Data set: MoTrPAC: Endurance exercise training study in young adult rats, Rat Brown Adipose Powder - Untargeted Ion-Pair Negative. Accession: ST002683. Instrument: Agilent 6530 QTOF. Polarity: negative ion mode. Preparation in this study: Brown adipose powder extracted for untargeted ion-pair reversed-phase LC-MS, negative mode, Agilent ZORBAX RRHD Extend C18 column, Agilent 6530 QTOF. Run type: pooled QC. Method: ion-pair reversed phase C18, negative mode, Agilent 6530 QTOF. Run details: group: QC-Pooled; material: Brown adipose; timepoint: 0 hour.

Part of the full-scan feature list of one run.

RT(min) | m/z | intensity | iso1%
1.11 | 942.981 | 6.3e4 | 27
1.11 | 630.930 | 6.2e4 | 14
1.11 | 810.917 | 6.0e4 | 23
1.11 | 1056.937 | 5.8e4 | 32
1.11 | 1040.962 | 5.2e4 | 34
1.11 | 1072.912 | 4.4e4 | -
1.11 | 990.905 | 4.4e4 | -
1.11 | 239.005 | 4.3e4 | 8
1.11 | 1138.944 | 4.1e4 | 38
1.11 | 960.955 | 3.7e4 | 22
1.11 | 728.911 | 3.6e4 | -
1.11 | 1154.919 | 3.5e4 | 40
1.11 | 992.905 | 2.5e4 | 23
1.11 | 436.966 | 2.4e4 | -
1.11 | 534.947 | 2.3e4 | -
1.11 | 959.959 | 2.2e4 | -
1.11 | 1006.882 | 1.8e4 | -
1.11 | 1172.898 | 1.6e4 | -
1.11 | 826.892 | 1.6e4 | -
1.11 | 1090.890 | 1.4e4 | 26
1.12 | 959.070 | 1.2e4 | -
1.21 | 220.119 | 9.8e4 | -
1.21 | 146.082 | 3.9e4 | -
1.22 | 145.062 | 1.1e5 | 6
1.22 | 316.117 | 5.7e4 | 13
1.22 | 179.056 | 3.6e4 | -
1.22 | 285.113 | 2.9e4 | -
1.22 | 104.036 | 2.5e4 | -
1.22 | 477.222 | 2.2e4 | -
1.22 | 214.049 | 2.0e4 | -
1.22 | 131.047 | 1.4e4 | -
1.22 | 239.077 | 1.3e4 | -
1.22 | 331.128 | 1.3e4 | -
1.24 | 410.127 | 1.0e5 | -
1.24 | 792.244 | 3.6e4 | -
1.24 | 402.165 | 2.7e4 | 16
1.24 | 242.080 | 2.5e4 | -
1.24 | 542.215 | 2.2e4 | -
1.26 | 381.110 | 1.8e5 | 13
1.26 | 631.138 | 9.2e4 | -
1.26 | 756.152 | 7.7e4 | -
1.26 | 881.166 | 6.1e4 | -
1.26 | 1006.180 | 5.1e4 | -
1.26 | 1131.195 | 5.1e4 | 42
1.26 | 506.123 | 3.8e4 | -
1.26 | 660.156 | 3.7e4 | -
1.26 | 758.150 | 1.6e4 | 21
1.26 | 839.121 | 1.5e4 | -
1.26 | 633.136 | 1.5e4 | -
1.26 | 589.092 | 1.4e4 | -
1.27 | 124.008 | 3.6e5 | 3
1.27 | 249.022 | 1.8e5 | 7
1.27 | 499.051 | 1.5e5 | 13
1.27 | 749.080 | 9.7e4 | 20
1.27 | 874.094 | 9.0e4 | 27
1.27 | 624.065 | 8.0e4 | 17
1.27 | 999.108 | 6.1e4 | -
1.27 | 79.958 | 3.0e4 | -
1.27 | 1008.179 | 1.8e4 | -
1.27 | 374.036 | 1.7e4 | -
1.27 | 883.165 | 1.6e4 | -
1.29 | 630.121 | 8.9e4 | -
1.29 | 880.149 | 5.3e4 | -
1.29 | 755.136 | 5.0e4 | -
1.29 | 887.219 | 3.2e4 | -
1.29 | 762.207 | 2.5e4 | -
1.29 | 661.104 | 1.8e4 | -
1.31 | 286.061 | 9.2e4 | 10
1.31 | 505.106 | 7.9e4 | -
1.31 | 636.176 | 7.0e4 | -
1.31 | 511.162 | 4.7e4 | 19
1.31 | 411.075 | 4.4e4 | 16
1.31 | 637.191 | 3.0e4 | -
1.31 | 432.130 | 3.0e4 | 17
1.31 | 892.260 | 2.8e4 | 51
1.31 | 667.159 | 2.2e4 | -
1.31 | 380.092 | 2.2e4 | -
1.31 | 761.190 | 1.9e4 | -
1.31 | 898.315 | 1.6e4 | -
1.31 | 364.093 | 1.5e4 | 14
1.31 | 643.249 | 1.4e4 | 24
1.31 | 792.174 | 1.3e4 | -
1.31 | 767.245 | 1.2e4 | -
1.31 | 768.262 | 1.1e4 | -
1.32 | 779.356 | 8.5e4 | 32
1.32 | 387.165 | 2.4e4 | 16
1.32 | 648.285 | 2.4e4 | -
1.32 | 386.147 | 1.7e4 | -
1.32 | 517.216 | 1.6e4 | -
1.32 | 773.301 | 1.4e4 | -
1.32 | 905.386 | 1.1e4 | -
1.34 | 88.041 | 6.4e4 | 4
1.34 | 130.063 | 5.6e4 | 6
1.34 | 851.401 | 2.0e4 | -
1.34 | 452.139 | 1.6e4 | -
1.34 | 397.117 | 1.1e4 | -
1.39 | 255.111 | 1.3e4 | -
1.41 | 242.080 | 1.7e4 | -
1.41 | 267.111 | 1.7e4 | 18
1.41 | 357.142 | 1.1e4 | -
1.42 | 140.012 | 3.2e4 | -
1.42 | 116.073 | 2.8e4 | 8
1.42 | 121.089 | 2.2e4 | -
1.61 | 78.960 | 1.2e4 | -
1.62 | 980.017 | 3.6e5 | 23
1.62 | 1037.931 | 6.3e4 | 32
1.62 | 982.992 | 3.4e4 | 19
1.62 | 1051.948 | 1.3e4 | 37
1.72 | 111.021 | 1.3e4 | 9
1.89 | 141.017 | 2.0e4 | -
1.89 | 234.976 | 1.7e4 | 10
1.89 | 299.007 | 1.5e4 | 14
1.92 | 217.003 | 3.0e4 | 11
1.94 | 381.010 | 1.4e4 | 15
2.01 | 135.032 | 1.7e4 | 8
2.19 | 180.067 | 2.8e4 | 12
2.19 | 189.097 | 1.5e4 | -
2.19 | 289.184 | 1.2e4 | -
2.26 | 151.026 | 4.7e4 | 7
2.36 | 130.945 | 1.7e4 | -
2.37 | 436.244 | 2.2e4 | 21
2.37 | 365.170 | 1.8e4 | 16
2.37 | 595.340 | 1.4e4 | 17
2.37 | 371.189 | 1.2e4 | -
2.39 | 243.063 | 7.5e4 | 12
2.39 | 374.158 | 4.0e4 | 19
2.39 | 289.185 | 4.0e4 | 7
2.39 | 380.177 | 4.0e4 | 15
2.39 | 130.088 | 3.0e4 | -
2.39 | 442.263 | 2.7e4 | 13
2.39 | 136.108 | 2.3e4 | -
2.39 | 283.164 | 2.2e4 | 15
2.39 | 295.205 | 1.9e4 | -
2.39 | 448.283 | 1.4e4 | -
2.40 | 116.929 | 1.1e5 | -
2.40 | 117.929 | 1.3e4 | -
2.55 | 141.017 | 1.1e4 | -
2.57 | 217.003 | 2.1e4 | 9
2.67 | 234.976 | 1.3e4 | -
3.35 | 980.017 | 2.5e5 | 22
3.35 | 1037.931 | 8.3e4 | 32
3.35 | 1051.947 | 1.6e4 | 37
3.59 | 535.155 | 1.4e4 | 29
3.60 | 267.074 | 3.9e4 | 14
3.77 | 245.971 | 1.6e4 | 18
3.77 | 183.971 | 1.3e4 | 20
3.79 | 146.046 | 6.0e4 | 7
3.79 | 315.081 | 2.5e4 | 14
3.79 | 331.046 | 1.3e4 | 18
3.89 | 116.929 | 2.4e4 | -
4.17 | 158.939 | 1.4e4 | -
4.18 | 234.976 | 1.2e4 | -
4.20 | 217.003 | 1.7e4 | -
4.57 | 167.021 | 1.2e4 | -
4.58 | 183.016 | 1.6e4 | 7
4.65 | 124.008 | 1.3e4 | -
4.68 | 116.929 | 1.6e4 | -
4.70 | 158.939 | 1.5e4 | 19
4.87 | 217.003 | 1.3e4 | -
5.02 | 547.122 | 5.2e4 | 22
5.02 | 487.100 | 4.1e4 | 20
5.02 | 428.027 | 1.4e4 | 13
5.03 | 605.036 | 1.5e4 | 30
5.05 | 980.018 | 4.3e5 | 22
5.05 | 1037.932 | 5.8e4 | 29
5.05 | 1051.948 | 3.0e4 | 33
5.05 | 1079.943 | 2.3e4 | 38
5.05 | 966.001 | 1.3e4 | -
5.15 | 425.081 | 2.8e4 | -
5.17 | 426.084 | 2.5e4 | 21
5.33 | 333.060 | 2.3e4 | 10
5.35 | 291.989 | 1.2e4 | -
5.37 | 445.053 | 4.1e4 | 16
5.40 | 241.012 | 1.4e4 | -
5.43 | 135.030 | 2.9e4 | 5
5.52 | 547.084 | 3.3e5 | 17
5.52 | 273.038 | 2.9e5 | 7
5.52 | 372.963 | 6.3e4 | 21
5.52 | 843.111 | 4.9e4 | 24
5.52 | 569.066 | 2.6e4 | 20
5.52 | 599.995 | 1.6e4 | 19
5.53 | 182.013 | 1.3e4 | -
5.61 | 403.049 | 4.4e4 | 15
5.68 | 134.048 | 7.8e4 | -
5.68 | 326.111 | 5.3e4 | 15
5.68 | 266.090 | 2.8e4 | 12
5.68 | 439.044 | 2.7e4 | 22
5.68 | 382.031 | 2.0e4 | 21
5.68 | 116.929 | 1.9e4 | 12
5.68 | 586.098 | 1.4e4 | -
5.68 | 399.029 | 1.1e4 | 19
5.78 | 310.204 | 2.3e4 | 15
5.78 | 59.015 | 2.1e4 | 4
5.85 | 344.969 | 1.3e4 | 21
5.86 | 242.034 | 1.5e5 | 8
5.86 | 245.044 | 4.1e4 | 12
5.86 | 485.076 | 3.1e4 | 19
5.86 | 341.960 | 1.5e4 | -
5.86 | 314.020 | 1.5e4 | 11
5.86 | 346.297 | 1.3e4 | -
